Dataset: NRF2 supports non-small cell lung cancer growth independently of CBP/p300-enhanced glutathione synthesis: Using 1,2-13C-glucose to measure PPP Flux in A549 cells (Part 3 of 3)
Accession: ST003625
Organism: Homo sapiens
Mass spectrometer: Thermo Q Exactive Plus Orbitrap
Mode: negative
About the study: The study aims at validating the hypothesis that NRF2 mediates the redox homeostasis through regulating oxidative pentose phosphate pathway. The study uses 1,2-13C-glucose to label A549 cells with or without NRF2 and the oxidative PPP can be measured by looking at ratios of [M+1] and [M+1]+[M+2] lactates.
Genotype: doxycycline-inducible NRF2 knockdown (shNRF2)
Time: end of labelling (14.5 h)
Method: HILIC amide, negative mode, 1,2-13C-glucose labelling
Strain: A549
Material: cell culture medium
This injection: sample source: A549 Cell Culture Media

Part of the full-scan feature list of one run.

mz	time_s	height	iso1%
61.019	376	1.3e5	-
60.031	377	1.6e5	-
377.731	377	1.1e5	-
155.063	377	1.1e5	-
116.923	378	1.1e5	-
410.083	378	8.5e4	-
142.016	378	1.5e5	-
154.994	378	1.4e5	-
384.724	378	9.5e4	-
137.026	378	9.1e4	-
365.556	378	1.5e5	-
116.933	379	4.4e5	-
125.899	379	1.9e5	-
217.011	379	1.3e5	-
383.567	379	1.3e5	-
172.965	379	9.4e4	-
61.971	379	2.3e5	-
125.899	380	2.2e5	-
134.046	381	6.2e5	8
116.968	381	1.3e5	-
137.026	381	1.1e5	-
116.886	382	1.2e5	-
116.923	382	1.1e5	-
217.011	383	1.6e5	-
125.899	384	2.4e5	-
99.924	384	1.6e5	-
116.933	385	4.3e5	-
116.968	385	1.1e5	-
116.888	386	9.2e4	-
155.063	386	1.1e5	-
136.990	387	5.8e5	-
116.968	387	1.2e5	-
243.033	387	2.3e5	-
155.007	387	1.2e5	-
252.924	387	8.7e4	-
511.090	388	1.3e5	-
116.923	388	1.1e5	-
154.938	388	1.1e5	-
172.884	389	8.4e4	-
116.933	389	4.3e5	-
172.965	389	8.6e4	-
125.899	390	2.0e5	-
155.063	391	1.1e5	-
116.968	391	1.2e5	-
116.923	391	1.2e5	-
137.026	392	1.0e5	-
217.011	392	1.3e5	-
116.887	392	1.0e5	-
154.940	392	9.8e4	-
61.019	393	1.6e5	-
288.040	393	9.2e4	-
125.899	393	1.8e5	-
116.968	393	1.1e5	-
99.924	393	1.7e5	-
384.389	394	1.0e5	53
125.899	394	1.9e5	-
217.011	394	1.4e5	-
310.956	394	8.2e4	-
116.933	395	3.7e5	-
120.021	395	1.4e5	-
154.938	395	1.2e5	-
94.979	395	1.2e6	-
76.969	395	1.5e5	-
116.886	395	1.3e5	-
511.425	395	1.2e5	-
282.544	396	1.5e5	-
99.924	397	1.4e5	-
511.091	397	8.4e4	-
94.979	397	1.2e6	-
155.008	397	1.1e5	-
137.026	397	1.1e5	-
172.965	397	8.7e4	-
155.063	397	1.2e5	-
134.046	398	6.9e5	-
116.923	398	1.2e5	-
392.908	398	1.1e5	-
154.940	399	1.0e5	-
217.011	399	1.7e5	-
125.899	399	2.2e5	-
116.968	399	1.3e5	-
173.031	399	8.5e4	-
116.933	399	3.5e5	-
136.990	400	5.5e5	-
172.949	400	8.3e4	-
116.933	401	3.4e5	-
125.899	401	1.9e5	-
99.924	401	2.0e5	-
172.883	401	8.8e4	-
116.886	401	1.3e5	-
76.969	401	1.1e5	-
282.795	401	9.8e4	-
116.923	402	1.2e5	-
96.968	402	1.1e6	-
155.063	403	1.2e5	-
154.940	404	8.5e4	-
116.968	404	1.2e5	-
137.026	404	9.2e4	-
217.011	404	1.2e5	-
76.969	405	1.3e5	-
511.091	405	8.2e4	-
